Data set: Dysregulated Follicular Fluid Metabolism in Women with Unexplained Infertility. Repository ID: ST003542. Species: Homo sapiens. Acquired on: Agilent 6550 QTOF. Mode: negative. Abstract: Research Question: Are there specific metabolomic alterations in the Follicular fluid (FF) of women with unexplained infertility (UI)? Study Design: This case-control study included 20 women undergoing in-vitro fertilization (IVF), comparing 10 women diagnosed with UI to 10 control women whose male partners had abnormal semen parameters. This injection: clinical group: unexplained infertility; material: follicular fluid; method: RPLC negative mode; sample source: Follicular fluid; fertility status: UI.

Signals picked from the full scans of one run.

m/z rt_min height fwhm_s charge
240.985 0.16 3.8e2 7 -
210.941 0.21 8.8e2 12 -
212.965 0.23 3.8e2 7 -
187.869 0.23 3.4e2 8 -
272.794 0.23 2.8e2 9 -
136.859 0.25 4.6e2 19 -
152.880 0.26 6.7e2 14 -
212.891 0.26 4.9e2 18 -
190.887 0.30 5.0e2 26 -
286.985 0.30 4.3e2 13 -
356.991 0.30 3.9e2 22 -
208.842 0.30 3.8e2 20 -
296.944 0.30 3.6e2 6 -
198.996 0.30 3.4e2 16 -
140.952 0.32 4.4e2 16 -
304.980 0.32 4.3e2 11 -
302.983 0.32 3.7e2 8 -
194.901 0.33 6.1e2 7 -
133.883 0.33 4.3e2 28 -
336.986 0.33 3.7e2 12 -
334.989 0.33 3.7e2 17 -
264.776 0.35 9.4e2 46 -
268.791 0.35 5.7e2 11 -
236.990 0.35 5.5e2 18 -
246.995 0.35 4.7e2 10 -
126.899 0.35 4.5e2 29 -
178.989 0.37 5.4e2 7 -
292.982 0.37 4.5e2 14 -
214.848 0.37 4.0e2 19 -
262.986 0.37 3.6e2 19 -
162.997 0.38 5.6e2 12 -
220.978 0.38 4.9e2 9 -
226.990 0.38 4.6e2 10 -
206.818 0.38 4.1e2 12 -
259.917 0.38 3.6e2 10 -
144.988 0.38 3.4e2 9 -
174.996 0.38 3.1e2 12 -
232.921 0.40 9.2e2 15 -
210.927 0.40 6.8e2 13 -
306.993 0.40 6.2e2 12 -
258.760 0.40 5.3e2 16 -
214.918 0.40 5.2e2 8 -
144.942 0.40 4.5e2 7 -
318.992 0.40 4.3e2 17 -
257.919 0.40 4.2e2 10 -
320.737 0.40 3.9e2 9 -
258.977 0.40 3.6e2 6 -
356.916 0.40 3.6e2 10 -
208.978 0.40 2.8e2 9 -
234.926 0.42 1.6e3 50 -
162.014 0.42 7.1e2 25 -
288.871 0.42 5.2e2 41 -
191.812 0.42 4.6e2 17 -
176.992 0.42 4.1e2 8 -
252.891 0.42 3.9e2 14 -
272.993 0.42 3.8e2 9 -
220.998 0.42 3.5e2 11 -
270.793 0.43 7.2e2 36 -
216.986 0.43 5.8e2 9 -
192.884 0.43 4.3e2 7 -
263.846 0.43 4.3e2 9 -
180.855 0.43 3.8e2 5 -
176.913 0.45 6.5e2 14 -
254.765 0.45 4.8e2 16 -
204.818 0.45 4.4e2 12 -
162.993 0.45 4.3e2 9 -
358.989 0.45 4.0e2 6 -
248.918 0.45 3.6e2 9 -
178.856 0.45 3.5e2 10 -
216.985 0.47 5.9e2 36 -
248.987 0.47 5.3e2 25 -
372.926 0.47 4.8e2 17 -
286.874 0.47 3.9e2 9 -
206.981 0.47 3.7e2 7 -
320.988 0.47 3.5e2 6 -
124.887 0.47 3.2e2 16 -
258.993 0.47 3.2e2 9 -
204.985 0.50 7.9e2 41 -
266.795 0.50 6.2e2 13 -
166.989 0.50 4.3e2 14 -
158.977 0.50 3.7e2 7 -
180.969 0.52 7.7e2 20 -
408.893 0.52 4.5e2 33 -
214.921 0.54 5.0e2 20 -
276.988 0.54 4.8e2 24 -
278.932 0.54 4.3e2 10 -
187.868 0.54 3.8e2 16 -
175.834 0.54 3.6e2 6 -
159.843 0.55 8.3e2 8 -
212.887 0.55 6.5e2 10 -
218.984 0.57 6.7e2 26 -
178.988 0.57 5.6e2 8 -
222.919 0.57 4.4e2 20 -
112.919 0.57 3.4e2 11 -
281.242 0.57 2.8e2 6 -
270.903 0.59 1.3e3 50 -
298.987 0.59 5.1e2 10 -
214.992 0.59 3.8e2 5 -
266.983 0.60 6.3e2 43 -
256.764 0.60 5.5e2 15 -
232.925 0.62 1.0e3 7 -
252.938 0.62 7.3e2 35 -
265.844 0.62 5.2e2 31 -
252.983 0.62 4.7e2 15 -
268.979 0.62 4.6e2 13 -
258.816 0.62 4.6e2 8 -
182.983 0.62 3.5e2 19 -
212.963 0.62 3.3e2 11 -
192.882 0.64 8.3e2 31 -
296.901 0.64 7.3e2 18 -
121.027 0.64 5.3e2 7 -
296.945 0.64 5.1e2 12 -
256.951 0.64 5.1e2 6 -
292.979 0.64 5.0e2 32 -
230.900 0.64 4.9e2 14 -
284.992 0.64 4.0e2 30 -
356.912 0.65 5.0e2 22 -
170.828 0.67 9.7e2 17 -
171.015 0.67 4.9e2 16 -
286.988 0.67 4.1e2 11 -
114.930 0.67 3.6e2 13 -
257.921 0.67 3.6e2 5 -
266.772 0.70 6.0e2 11 -
176.913 0.70 5.8e2 11 -
302.984 0.70 4.3e2 24 -
236.927 0.70 3.9e2 9 -
192.985 0.72 9.1e2 17 -
280.932 0.72 8.6e2 48 -
152.877 0.72 8.5e2 22 -
194.900 0.72 7.5e2 13 -
125.869 0.72 6.3e2 40 -
216.916 0.72 4.4e2 11 -
358.990 0.72 4.2e2 15 -
276.928 0.72 3.9e2 10 -
140.952 0.72 3.7e2 15 -
263.846 0.74 4.6e2 23 -
210.945 0.75 6.5e2 19 -
176.828 0.75 6.1e2 5 -
280.977 0.75 5.3e2 16 -
300.986 0.75 5.0e2 21 -
212.890 0.75 4.0e2 16 -
252.891 0.75 3.7e2 5 -
130.964 0.75 3.4e2 11 -
373.002 0.75 3.0e2 10 -
238.990 0.75 2.9e2 9 -
217.845 0.77 6.6e2 12 -
230.982 0.77 6.0e2 17 -
261.809 0.77 4.9e2 7 -
220.979 0.77 4.4e2 6 -
202.990 0.77 3.8e2 7 -
246.997 0.77 3.1e2 6 -
180.985 0.79 9.1e2 42 -
274.987 0.79 5.4e2 6 -
136.860 0.79 5.1e2 23 -
250.899 0.79 5.0e2 14 -
276.987 0.79 4.4e2 14 -
196.940 0.79 3.7e2 10 -
248.918 0.79 3.5e2 18 -
132.915 0.80 6.4e2 10 -
178.988 0.80 5.4e2 8 -
118.025 0.80 5.3e2 26 -
246.975 0.80 4.2e2 7 -
210.837 0.80 4.0e2 17 -
282.974 0.80 3.9e2 12 -
221.113 0.80 3.3e2 7 -
208.898 0.82 8.4e2 39 -
260.777 0.82 5.6e2 8 -
171.014 0.82 4.4e2 11 -
282.979 0.82 4.2e2 12 -
222.993 0.82 3.7e2 6 -
170.984 0.84 9.0e2 32 -
162.996 0.84 6.3e2 7 -
266.793 0.84 6.0e2 15 -
158.948 0.84 5.5e2 8 -
310.907 0.84 4.3e2 17 -
128.993 0.84 2.9e2 13 -
232.980 0.85 5.0e2 15 -
226.989 0.85 4.5e2 19 -
348.881 0.87 7.0e2 6 -
220.838 0.87 7.0e2 9 -
176.832 0.87 6.6e2 7 -
266.979 0.87 6.0e2 8 -
194.985 0.87 5.1e2 11 -
202.956 0.87 4.5e2 8 -
198.995 0.87 4.0e2 15 -
314.982 0.87 2.8e2 7 -
184.946 0.91 9.2e2 9 -
232.926 0.91 8.8e2 11 -
296.946 0.91 5.4e2 9 -
190.888 0.91 5.2e2 11 -
216.986 0.91 5.1e2 5 -
390.993 0.91 3.6e2 13 -
154.986 0.92 4.7e2 8 -
222.839 0.94 7.2e2 13 -
268.906 0.94 4.6e2 5 -
202.797 0.96 7.1e2 37 -
115.917 0.96 6.2e2 13 -
141.886 0.99 5.1e3 19 -
129.888 0.99 3.2e3 7 -
168.831 0.99 2.7e3 19 -
143.884 0.99 2.5e3 7 -
158.887 0.99 2.1e3 7 -
212.835 1.06 5.4e3 27 -
388.707 1.06 3.7e3 16 -
172.826 1.06 2.9e3 22 -
414.795 1.11 5.0e3 16 -
482.783 1.11 4.4e3 12 -
110.980 1.11 4.2e3 16 -
104.951 1.11 4.0e3 12 -
290.849 1.11 3.5e3 12 -
406.766 1.11 3.4e3 16 -
218.868 1.11 3.2e3 12 -
152.974 1.11 2.7e3 22 -
160.912 1.11 2.3e3 12 -
148.975 1.18 4.9e3 13 -
377.078 1.18 4.6e3 19 -
191.050 1.18 2.0e3 16 -
293.044 1.18 1.9e3 16 -
130.082 1.26 5.2e3 16 -
109.002 1.26 3.9e3 14 -
217.024 1.26 3.1e3 19 -
353.000 1.26 2.4e3 12 -
144.960 1.26 2.4e3 19 -
354.999 1.26 1.7e3 27 -
261.035 1.26 1.5e3 14 -
153.018 1.26 1.4e3 26 -
187.092 1.26 1.2e3 32 -
338.986 1.26 8.0e2 35 -
203.077 1.33 2.6e3 23 -
208.059 1.33 1.9e3 13 -
107.046 1.33 1.7e3 22 -
254.981 1.33 1.1e3 26 -
333.100 1.33 1.1e3 20 -
349.099 1.33 1.0e3 18 -
263.084 1.33 9.4e2 20 -
230.982 1.33 9.0e2 27 -
193.082 1.33 7.5e2 21 -
326.984 1.33 6.5e2 21 -
178.046 1.37 1.8e3 21 -
289.093 1.37 1.6e3 12 -
229.020 1.37 1.4e3 29 -
303.046 1.37 1.4e3 16 -
277.814 1.37 1.2e3 10 -
404.010 1.37 1.1e3 12 -
406.006 1.37 8.2e2 12 -
114.053 1.37 8.1e2 16 -
223.952 1.37 7.6e2 10 -
136.860 1.37 7.6e2 39 -
346.992 1.37 7.5e2 10 -
121.026 1.37 7.4e2 26 -
144.041 1.37 5.9e2 34 -
157.084 1.37 5.4e2 10 -
209.971 1.37 5.2e2 10 -
171.099 1.37 5.0e2 17 -
125.021 1.37 4.2e2 14 -
119.046 1.37 3.6e2 18 -
346.052 1.41 4.1e3 20 -
179.836 1.41 1.4e3 23 -
280.985 1.41 9.2e2 13 -
273.966 1.41 9.0e2 18 -
220.980 1.41 8.8e2 14 -
266.982 1.41 7.9e2 46 -
275.963 1.41 6.8e2 17 -
239.984 1.41 6.0e2 14 -
274.985 1.41 5.0e2 25 -
211.076 1.41 4.7e2 10 -
258.991 1.45 6.1e2 17 -
182.984 1.45 5.4e2 22 -
103.917 1.45 5.2e2 24 -
158.977 1.45 3.7e2 13 -
245.087 1.49 4.0e3 31 1
230.953 1.49 7.8e2 32 -
168.942 1.49 7.4e2 11 -
159.855 1.49 7.3e2 55 -
300.986 1.49 7.1e2 26 -
124.888 1.49 6.4e2 61 -
339.003 1.49 4.7e2 13 -
284.990 1.49 4.7e2 14 -
313.008 1.49 4.0e2 9 -
130.921 1.49 3.4e2 15 -
168.945 1.52 1.1e3 18 -
141.865 1.52 9.3e2 11 -
146.078 1.52 8.2e2 24 -
198.998 1.52 6.2e2 36 -
200.917 1.52 5.5e2 12 -
196.980 1.52 4.6e2 15 -
140.992 1.52 3.9e2 20 -
142.988 1.52 3.8e2 14 -
155.861 1.54 1.2e3 27 -
177.840 1.54 9.2e2 22 -
221.113 1.54 6.1e2 16 -
165.834 1.54 5.6e2 15 -
332.119 1.54 4.7e2 22 -
209.827 1.54 4.7e2 20 -
174.951 1.56 1.7e3 150 -
245.044 1.56 1.5e3 36 -
122.890 1.56 1.3e3 31 -
166.921 1.56 1.0e3 29 -
210.896 1.56 6.7e2 18 -
185.114 1.56 6.1e2 22 -
306.991 1.56 5.0e2 19 -
134.914 1.56 4.3e2 17 -
312.875 1.56 3.5e2 12 -
132.987 1.56 3.5e2 10 -
136.035 1.56 3.3e2 15 -
130.965 1.56 3.3e2 10 -
234.926 1.59 8.8e2 27 -
264.776 1.59 7.8e2 58 -
260.782 1.59 7.7e2 36 -
204.821 1.59 6.8e2 47 -
178.976 1.59 6.4e2 17 -
170.986 1.59 5.9e2 20 -
260.990 1.59 5.5e2 19 -
202.988 1.59 5.0e2 15 -
258.759 1.59 4.1e2 17 -
272.900 1.59 3.8e2 14 -
176.897 1.61 1.5e3 31 -
125.869 1.61 8.8e2 20 -
415.082 1.61 8.7e2 15 -
182.949 1.61 7.7e2 28 -
228.955 1.61 5.4e2 18 -
112.903 1.61 5.0e2 33 -
192.877 1.61 4.5e2 11 -
172.922 1.63 1.1e3 33 -
264.985 1.63 6.4e2 11 -
131.886 1.63 5.4e2 36 -
304.980 1.63 5.4e2 12 -
194.982 1.63 5.4e2 27 -
128.992 1.63 4.2e2 19 -
372.994 1.63 3.9e2 13 -
216.904 1.66 9.6e2 27 -
258.914 1.66 5.9e2 16 -
218.927 1.66 5.3e2 24 -
268.908 1.66 5.3e2 43 -
315.827 1.66 4.6e2 11 -
174.949 1.70 1.5e3 38 -
230.834 1.70 9.0e2 52 -
207.005 1.70 4.4e2 29 -
174.995 1.70 3.2e2 9 -
154.914 1.71 3.1e3 30 -
228.838 1.71 1.4e3 29 -
236.851 1.71 8.7e2 17 -
202.798 1.71 7.1e2 29 -
232.921 1.71 6.0e2 14 -
302.986 1.71 5.4e2 10 -
129.889 1.71 4.9e2 33 -
256.762 1.71 3.9e2 11 -
140.951 1.71 3.7e2 17 -
170.879 1.73 3.0e3 32 -
234.854 1.73 1.0e3 38 -
202.956 1.73 5.5e2 36 -
208.897 1.77 6.3e2 28 -
180.908 1.77 5.1e2 22 -
178.894 1.77 5.1e2 42 -
260.778 1.77 5.0e2 19 -
108.898 1.77 3.4e2 14 -
306.932 1.77 3.3e2 17 -
168.945 1.79 1.2e3 82 -
210.941 1.79 6.2e2 18 -
260.869 1.79 5.1e2 27 -
148.945 1.79 4.4e2 94 -
181.834 1.79 4.0e2 16 -
190.988 1.79 4.0e2 18 -
114.930 1.79 3.1e2 12 -
174.834 1.80 2.9e3 115 1
134.862 1.80 1.6e3 138 -
132.864 1.80 1.5e3 72 -
141.886 1.80 1.3e3 34 -
208.929 1.80 1.2e3 89 -
192.928 1.80 6.4e2 100 -
178.045 1.80 4.7e2 20 -
214.851 1.80 4.7e2 15 -
203.827 1.80 4.7e2 14 -
254.931 1.80 4.1e2 11 -
178.974 1.82 8.5e2 31 -
346.885 1.82 8.0e2 14 -
302.109 1.82 7.7e2 9 -
256.765 1.82 4.4e2 8 -
271.016 1.82 4.3e2 11 -
180.835 1.82 4.1e2 12 -
217.845 1.86 1.1e3 152 -
172.953 1.86 1.1e3 128 -
192.880 1.86 6.8e2 32 -
187.869 1.86 6.6e2 21 -
158.917 1.86 5.9e2 11 -
268.991 1.86 4.2e2 15 -
171.015 1.90 5.8e2 16 -
172.876 1.92 1.3e3 42 -
242.986 1.92 8.5e2 10 -
179.839 1.92 6.9e2 23 -
246.921 1.92 6.7e2 30 -
165.833 1.92 5.2e2 37 -
246.992 1.92 4.7e2 8 -
206.857 1.92 4.7e2 19 -
214.992 1.92 4.6e2 10 -
126.900 1.92 4.1e2 12 -
208.841 1.93 5.3e2 17 -
182.985 1.93 4.6e2 12 -
102.953 1.93 4.4e2 32 -
320.737 1.93 4.0e2 17 -
